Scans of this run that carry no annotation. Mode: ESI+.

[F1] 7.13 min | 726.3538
strong (>30%): 547.268 579.295 726.362
medium (5-30%): 519.278 545.251 546.255 573.244 580.296 605.274 639.317

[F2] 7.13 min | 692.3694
strong (>30%): 547.267 579.295 580.299 692.378
medium (5-30%): 519.279 548.263 573.247 578.278 605.274 605.326

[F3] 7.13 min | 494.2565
strong (>30%): 494.263
medium (5-30%): 188.072 221.074 462.233 491.372
weak (<5%): 150.063 222.058 409.350 451.145 468.293

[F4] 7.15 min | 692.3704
strong (>30%): 692.378
medium (5-30%): 546.255 547.269 573.245 579.296 580.302 605.335
weak (<5%): 545.250 578.287 605.273

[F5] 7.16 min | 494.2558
strong (>30%): 149.063 155.083 188.092 233.015 254.143 278.213 408.726 443.716 445.118 466.220

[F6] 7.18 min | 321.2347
strong (>30%): 319.223
medium (5-30%): 192.949 221.122 246.156 287.104 289.923 294.275 295.283 296.131 297.702

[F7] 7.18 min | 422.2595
strong (>30%): 187.124 224.109 256.175 267.158 321.245 326.222 340.313 355.278 365.194 420.290

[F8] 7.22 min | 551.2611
strong (>30%): 551.267
medium (5-30%): 235.138 244.026 363.173 390.242 487.789 523.268 534.246 547.811 548.386

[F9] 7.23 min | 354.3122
strong (>30%): 313.289 331.302 332.304 354.317
medium (5-30%): 277.190 295.281 296.283 314.297 333.306 349.313

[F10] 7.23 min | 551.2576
strong (>30%): 551.266
medium (5-30%): 184.079 309.125 447.212 479.297 505.258 522.226 523.267 533.264 548.403

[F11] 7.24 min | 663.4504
strong (>30%): 341.205 345.239 661.448
medium (5-30%): 136.120 171.082 315.194 346.238 348.281 492.681 661.226

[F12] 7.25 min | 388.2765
strong (>30%): 388.280
medium (5-30%): 123.086 234.175 288.192 318.862 350.269 359.285 359.926 368.284 386.374

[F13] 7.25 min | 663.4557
strong (>30%): 345.240 663.462
medium (5-30%): 165.131 197.049 248.119 341.205 369.230 370.249 406.103 602.303

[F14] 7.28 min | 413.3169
strong (>30%): 413.323
medium (5-30%): 195.061 219.096 346.240 347.098 366.172 370.259 374.218 402.765 410.209

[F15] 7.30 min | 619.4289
strong (>30%): 223.145 275.269 298.918 309.100 311.262 345.236 369.248 449.163 459.438 576.635

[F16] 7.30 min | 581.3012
strong (>30%): 581.309
medium (5-30%): 140.153 204.175 379.393 465.231 494.263 495.270 537.253 553.277 579.398

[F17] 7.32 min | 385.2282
strong (>30%): 257.149 298.191 339.189 382.271 383.271 385.234
medium (5-30%): 177.086 218.125 258.155 299.196

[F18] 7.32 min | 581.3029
strong (>30%): 421.236 422.239 435.247 479.250 480.247 493.254 494.261 495.266 553.280 554.292

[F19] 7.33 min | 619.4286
strong (>30%): 619.438
medium (5-30%): 145.066 213.107 223.151 237.138 271.337 281.095 303.145 459.442 617.431

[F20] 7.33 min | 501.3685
strong (>30%): 501.376
medium (5-30%): 158.959 185.076 261.101 315.187 329.151 355.225 437.387 439.285 499.429

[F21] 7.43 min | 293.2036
strong (>30%): 145.042 158.969 160.135 161.132 165.075 199.903 203.016 255.169 273.217 291.191

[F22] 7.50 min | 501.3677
strong (>30%): 189.122 212.120 226.945 252.142 256.191 272.167 273.153 371.201 431.145 499.337

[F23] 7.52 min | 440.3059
strong (>30%): 145.097 275.170 338.213 339.252 421.348 425.325 440.307
medium (5-30%): 183.046 196.119 438.262

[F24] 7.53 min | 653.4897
strong (>30%): 235.129 337.233 338.242
medium (5-30%): 236.131 239.239 339.245 354.228 361.227 492.994 651.378

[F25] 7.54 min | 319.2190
strong (>30%): 319.223
medium (5-30%): 316.266 317.205 317.264
weak (<5%): 105.066 106.074 141.057 219.173 257.193 275.197

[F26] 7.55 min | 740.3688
strong (>30%): 593.310 740.375
medium (5-30%): 406.337 423.303 500.215 546.257 547.265 561.278 594.308 619.285

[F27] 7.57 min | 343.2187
strong (>30%): 343.222
medium (5-30%): 304.261 341.179
weak (<5%): 117.067 147.122 159.112 198.111 303.163 318.211 321.166

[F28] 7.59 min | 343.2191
strong (>30%): 343.224
medium (5-30%): 304.259 341.149
weak (<5%): 121.061 175.080 186.126 207.135 299.200 305.269 341.273

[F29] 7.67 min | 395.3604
strong (>30%): 267.162 285.174 303.184
medium (5-30%): 157.098 304.186 327.301 331.180 353.284 354.294 386.808

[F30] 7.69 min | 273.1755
strong (>30%): 229.218 230.219 248.231
medium (5-30%): 154.066 173.147 207.172 212.207 231.214 247.225 270.240

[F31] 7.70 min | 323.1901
strong (>30%): 117.067 169.025 192.156 197.085 199.127 208.128 219.131 221.157 321.166 321.241

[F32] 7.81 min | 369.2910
strong (>30%): 367.224 369.296
medium (5-30%): 155.111 157.103 177.132 221.139 261.236 306.143 359.268 360.273

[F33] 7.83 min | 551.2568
strong (>30%): 551.265
medium (5-30%): 533.255 548.276 549.277
weak (<5%): 433.241 463.207 476.254 494.233 523.228 548.431

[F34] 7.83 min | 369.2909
strong (>30%): 369.295
medium (5-30%): 99.083 131.088 203.913 231.148 256.264 336.242 350.260 367.283 367.404

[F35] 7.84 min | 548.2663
strong (>30%): 460.226 463.214 474.238 523.271 533.257 545.366 548.269
medium (5-30%): 379.194 449.239 461.228

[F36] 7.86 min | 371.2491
strong (>30%): 92.056 121.065 181.110 241.292 299.067 339.714 359.274 368.278 369.241 369.297

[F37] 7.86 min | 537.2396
strong (>30%): 233.128 409.240 410.238 421.205 422.201 436.209 437.237 509.252 510.249 535.215

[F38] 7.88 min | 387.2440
strong (>30%): 217.118 258.158 299.161 387.249
medium (5-30%): 218.120 257.153 259.161 275.159 300.164 369.237

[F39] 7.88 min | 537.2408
strong (>30%): 537.247
medium (5-30%): 422.198 435.187 436.227 437.232 449.199 507.230 508.205 509.253 535.234

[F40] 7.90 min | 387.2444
strong (>30%): 217.119 258.158 299.161 387.249
medium (5-30%): 135.075 259.161 275.160 300.163 369.238 370.243

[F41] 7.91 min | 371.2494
strong (>30%): 371.255
medium (5-30%): 161.132 213.135 285.698 325.209 339.269 345.767 359.284 369.238 369.300

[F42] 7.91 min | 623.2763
strong (>30%): 561.247 562.251 623.283
medium (5-30%): 533.254 563.255
weak (<5%): 189.130 228.050 487.249 488.222 534.266

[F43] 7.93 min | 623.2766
strong (>30%): 561.247 623.285
medium (5-30%): 517.258 533.256 534.256 562.253 563.258 573.247
weak (<5%): 461.225 564.267

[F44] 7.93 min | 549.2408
strong (>30%): 493.257 521.252 522.251
medium (5-30%): 311.186 421.236 433.200 447.214 448.224 461.193 494.258

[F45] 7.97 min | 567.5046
strong (>30%): 121.107 221.125 226.948 238.222 299.201 332.228 435.181 540.642 549.505 565.420

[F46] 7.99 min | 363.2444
strong (>30%): 235.130
medium (5-30%): 223.127 234.158 236.133 275.160 345.239
weak (<5%): 175.107 194.127 346.248 360.365

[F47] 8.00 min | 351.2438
strong (>30%): 249.144 295.280 313.289 331.304
medium (5-30%): 179.100 267.248 298.166 317.214 349.268 351.248

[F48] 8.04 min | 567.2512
strong (>30%): 521.249 523.270
medium (5-30%): 283.228 435.208 450.237 465.229 476.216 480.249 550.256 565.376

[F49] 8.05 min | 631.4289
strong (>30%): 631.437
medium (5-30%): 139.043 307.224 308.228 335.133 345.237 346.245 347.222 347.259 629.444

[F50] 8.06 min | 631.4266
strong (>30%): 307.223 345.238 347.222
medium (5-30%): 229.131 236.159 313.269 346.244 348.218 453.735 629.442

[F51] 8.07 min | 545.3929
strong (>30%): 545.400
medium (5-30%): 242.945 263.127 291.192 307.224 421.259 469.259 521.240 525.906 543.162

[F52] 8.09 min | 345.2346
strong (>30%): 192.111 247.128
medium (5-30%): 178.094 217.167 221.116 233.113 276.133 301.216 336.249 343.221

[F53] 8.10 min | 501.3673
strong (>30%): 121.032 226.954 289.218 309.068 363.215 363.928 387.243 401.240 455.852 467.308

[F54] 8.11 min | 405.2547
strong (>30%): 405.259
medium (5-30%): 307.223 308.224 338.017
weak (<5%): 241.162 294.137 305.165 317.204 382.304 388.266

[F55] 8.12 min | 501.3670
strong (>30%): 156.064 210.116 226.945 274.104 313.275 358.752 380.800 394.752 459.327 489.844

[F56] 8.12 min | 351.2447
strong (>30%): 313.293 331.302
medium (5-30%): 207.077 212.143 249.155 295.281 349.173 349.268 349.311 351.242

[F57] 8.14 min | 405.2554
strong (>30%): 405.261
medium (5-30%): 187.020 243.119 257.052 259.172 307.223 349.222 372.652 388.345 400.898

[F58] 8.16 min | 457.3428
strong (>30%): 153.090 161.122 179.066 184.022 270.135 343.205 345.221 376.320 399.206 415.179

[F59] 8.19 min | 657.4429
strong (>30%): 223.162 230.075 273.090 287.039 291.079 307.231 337.216 347.213 367.216 492.861

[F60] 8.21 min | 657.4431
strong (>30%): 657.444
medium (5-30%): 226.962 292.122 307.232 340.242 397.286 409.152 456.200 511.391 655.352

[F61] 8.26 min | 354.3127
strong (>30%): 295.278 313.291 331.304 332.305 354.317
medium (5-30%): 111.059 131.086 147.081 175.107 314.301

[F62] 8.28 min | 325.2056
strong (>30%): 79.023 147.118 178.106 180.112 189.130 239.243 249.149 277.214 323.219 323.257

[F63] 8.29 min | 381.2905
strong (>30%): 100.974 159.111 168.037 199.999 207.080 297.115 307.226 329.188 337.198 379.278

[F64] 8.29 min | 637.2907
strong (>30%): 561.251 562.252 563.265
medium (5-30%): 307.218 308.268 349.271 517.262 533.253 547.318 564.264

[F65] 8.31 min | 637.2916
strong (>30%): 637.301
medium (5-30%): 561.249 562.250 563.258
weak (<5%): 307.224 517.259 518.263 533.246 635.289 635.370

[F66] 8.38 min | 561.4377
strong (>30%): 216.913 292.893 307.226 311.255 347.740 352.133 365.685 399.197 505.782 559.382

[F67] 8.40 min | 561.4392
strong (>30%): 561.448
medium (5-30%): 216.927 307.220 399.217 559.377
weak (<5%): 199.031 288.924 317.250 392.769 559.130

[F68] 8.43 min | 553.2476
strong (>30%): 553.254
medium (5-30%): 199.073 208.943 252.167 263.160 293.165 363.180 424.193 437.704 551.464

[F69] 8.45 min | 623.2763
strong (>30%): 623.284
medium (5-30%): 476.218 521.251 550.256 551.260 559.230
weak (<5%): 531.232 532.247 565.239 605.270

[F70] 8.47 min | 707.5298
strong (>30%): 263.161 365.266
medium (5-30%): 109.068 299.189 347.258 364.327 366.268 369.238 370.244 643.378

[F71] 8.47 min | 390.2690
strong (>30%): 350.273 359.280 368.285 368.788 388.392
medium (5-30%): 351.273 359.778 360.282 369.282 379.788

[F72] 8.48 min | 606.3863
strong (>30%): 515.242 531.238 549.240 550.257 559.232 591.260 604.411 604.453
medium (5-30%): 532.246 577.244

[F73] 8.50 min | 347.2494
strong (>30%): 303.231 345.241
medium (5-30%): 156.107 229.197 284.201 304.228 315.251 324.252 334.747 337.191

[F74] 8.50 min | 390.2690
strong (>30%): 157.006 175.112 176.001 359.277 359.784 360.285 368.288 368.785 369.284 388.390

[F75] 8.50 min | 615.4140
strong (>30%): 615.420
medium (5-30%): 141.988 221.175 239.064 249.152 275.131 287.134 289.131 448.295 559.256

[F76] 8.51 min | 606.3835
strong (>30%): 129.076 498.290 549.247 559.226 591.255 592.262 603.427 604.442
medium (5-30%): 531.234 581.281

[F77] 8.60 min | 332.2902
strong (>30%): 332.293
medium (5-30%): 105.071 122.094 149.092 210.183 222.186 247.202 329.203
weak (<5%): 111.115 124.118

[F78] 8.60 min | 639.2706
strong (>30%): 307.225 466.242 494.266 522.254 537.248 538.255 539.256 547.230 565.243 566.241

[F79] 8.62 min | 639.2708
strong (>30%): 639.279
medium (5-30%): 307.222 451.211 493.254 538.257 539.254 565.241
weak (<5%): 466.234 492.213 521.249

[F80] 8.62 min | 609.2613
strong (>30%): 357.140 415.733 489.233 494.272 515.241 531.240 532.248 550.250 559.224 591.265

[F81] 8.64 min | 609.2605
strong (>30%): 609.268
medium (5-30%): 174.052 485.217 500.232 521.260 531.249 559.230 577.243 607.253 607.400

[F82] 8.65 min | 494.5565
strong (>30%): 95.084 163.147 226.948 272.939 288.923 297.718 323.653 394.270 453.297 464.181

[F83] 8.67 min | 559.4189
strong (>30%): 559.424
medium (5-30%): 227.105 250.221 336.169 350.369 424.896 472.304 519.880 556.543 557.386

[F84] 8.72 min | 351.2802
strong (>30%): 331.302
medium (5-30%): 295.281 313.291 333.276 349.266 349.312
weak (<5%): 131.088 331.262 336.306 349.187

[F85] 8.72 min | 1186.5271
strong (>30%): 593.274 594.277
medium (5-30%): 593.368 595.276
weak (<5%): 226.937 489.804 569.217 622.944 1001.841 1176.705

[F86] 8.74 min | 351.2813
strong (>30%): 313.292 331.302 351.286
medium (5-30%): 131.089 295.280 314.292 332.306 333.280 347.252 349.311

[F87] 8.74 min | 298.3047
strong (>30%): 228.230 229.237
medium (5-30%): 169.034 226.155 237.007 256.274 257.273 264.276 284.194 289.171

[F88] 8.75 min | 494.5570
strong (>30%): 267.062 276.171 283.205 286.204 309.111 329.715 335.226 363.777 412.906 460.830

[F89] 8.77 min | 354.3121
strong (>30%): 313.290 331.302
medium (5-30%): 99.062 113.076 288.915 295.282 296.285 314.295 332.304 349.310

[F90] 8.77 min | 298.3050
strong (>30%): 298.309
medium (5-30%): 228.229 229.226
weak (<5%): 102.092 137.137 144.140 185.047 251.204 257.163 296.312

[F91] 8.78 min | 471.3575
strong (>30%): 195.094 259.223 317.197 361.199 376.296 400.320 422.857 436.268 469.331 469.827

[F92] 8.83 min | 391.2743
strong (>30%): 262.187 303.190 304.198 391.279
medium (5-30%): 207.098 251.162 263.157 349.186 373.271 374.275

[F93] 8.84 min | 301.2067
strong (>30%): 258.250 301.210
medium (5-30%): 240.239 257.245
weak (<5%): 151.140 259.256 275.259 276.264 277.263 299.142

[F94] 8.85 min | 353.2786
strong (>30%): 331.302 351.285
medium (5-30%): 213.144 295.192 295.285 303.258 313.294 314.294 332.300 351.224

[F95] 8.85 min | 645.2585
strong (>30%): 643.586 645.267
medium (5-30%): 137.007 301.211 379.288 537.225 538.231 581.209 628.254 642.412

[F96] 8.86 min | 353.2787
strong (>30%): 313.290 331.301 353.282
medium (5-30%): 101.044 295.283 314.298 332.304 333.300 349.309 351.284

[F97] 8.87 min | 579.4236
strong (>30%): 301.211 302.215
medium (5-30%): 131.093 136.076 157.095 205.089 238.059 560.464 577.370 577.449

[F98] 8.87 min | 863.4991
strong (>30%): 184.073 201.036 497.307 624.377 625.352 626.360 665.382 666.388 719.443 817.504

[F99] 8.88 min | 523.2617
strong (>30%): 521.316 523.269
medium (5-30%): 105.069 195.001 421.209 436.217 450.241 461.222 495.272 504.452

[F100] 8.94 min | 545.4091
strong (>30%): 545.416
medium (5-30%): 543.321
weak (<5%): 173.079 180.106 279.126 338.211 397.342 503.036 531.199 543.289

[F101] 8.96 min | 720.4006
strong (>30%): 575.293 607.328 720.407
medium (5-30%): 247.135 390.233 608.332 633.308 633.356 634.326 634.366

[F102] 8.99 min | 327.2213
strong (>30%): 45.945 139.114 182.159 223.098 265.251 269.139 285.134 323.221 325.228 325.279

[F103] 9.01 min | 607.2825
strong (>30%): 607.291
medium (5-30%): 327.226 460.224 533.253 534.256 535.268 536.270
weak (<5%): 447.214 461.232 462.237

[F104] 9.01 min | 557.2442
strong (>30%): 557.251
weak (<5%): 138.005 273.139 301.211 303.221 334.167 513.260 539.241 540.239 555.401

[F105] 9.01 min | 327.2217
strong (>30%): 327.224
medium (5-30%): 171.141 185.160 198.181 248.244 257.112 284.296 285.292 325.157 325.322

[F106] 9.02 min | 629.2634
strong (>30%): 539.239 540.242 629.269
medium (5-30%): 327.227 510.203 541.240 583.227 584.239
weak (<5%): 511.209 524.217

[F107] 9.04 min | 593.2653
strong (>30%): 460.224 461.237 533.254 534.255 535.261 577.539
medium (5-30%): 433.235 447.212 478.229 505.222

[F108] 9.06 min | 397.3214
strong (>30%): 397.327
medium (5-30%): 123.119 174.996 181.045 301.209 327.224 353.284
weak (<5%): 107.057 337.381 355.285

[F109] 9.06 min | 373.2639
strong (>30%): 373.269
medium (5-30%): 181.201 212.146 331.264 341.187 350.935 354.378 355.068 360.829 368.283

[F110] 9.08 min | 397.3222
strong (>30%): 397.328
medium (5-30%): 301.212 327.224 331.178
weak (<5%): 174.099 313.161 315.161 328.233 330.909 394.439

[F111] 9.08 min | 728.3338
strong (>30%): 634.319 651.317 710.334 711.336
medium (5-30%): 400.683 501.223 502.234 597.341 622.303 635.323

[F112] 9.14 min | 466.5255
strong (>30%): 99.095 132.955 135.050 135.096 149.134 152.114 234.145 240.272 297.791 353.307

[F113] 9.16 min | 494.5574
strong (>30%): 242.278 423.342 491.435 492.439
medium (5-30%): 338.388 364.370 364.438 365.290 381.298 454.397

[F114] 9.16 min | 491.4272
strong (>30%): 105.070 297.193 353.199 423.344 424.348
medium (5-30%): 125.046 191.828 231.942 341.279 373.799

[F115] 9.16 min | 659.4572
strong (>30%): 301.206 313.230 382.325 384.246 539.440 593.869 628.407 657.271 657.432 657.517

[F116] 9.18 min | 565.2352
strong (>30%): 420.233 503.242 504.245 521.255 537.253
medium (5-30%): 452.218 475.241 493.219 493.264 538.256

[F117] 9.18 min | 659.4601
strong (>30%): 659.469
medium (5-30%): 327.220 335.128 539.432
weak (<5%): 203.107 220.096 226.949 240.161 483.399 540.425

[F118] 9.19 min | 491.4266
strong (>30%): 105.068 118.929 138.090 220.947 242.201 261.166 270.317 350.268 381.295 423.333

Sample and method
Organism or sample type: Cyanobacteria
Acquired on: maXis
Preparation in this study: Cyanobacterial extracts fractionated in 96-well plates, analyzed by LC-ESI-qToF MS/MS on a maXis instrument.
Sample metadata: method: LC-ESI-qToF MS/MS, maXis
Study: Cyanobacteria
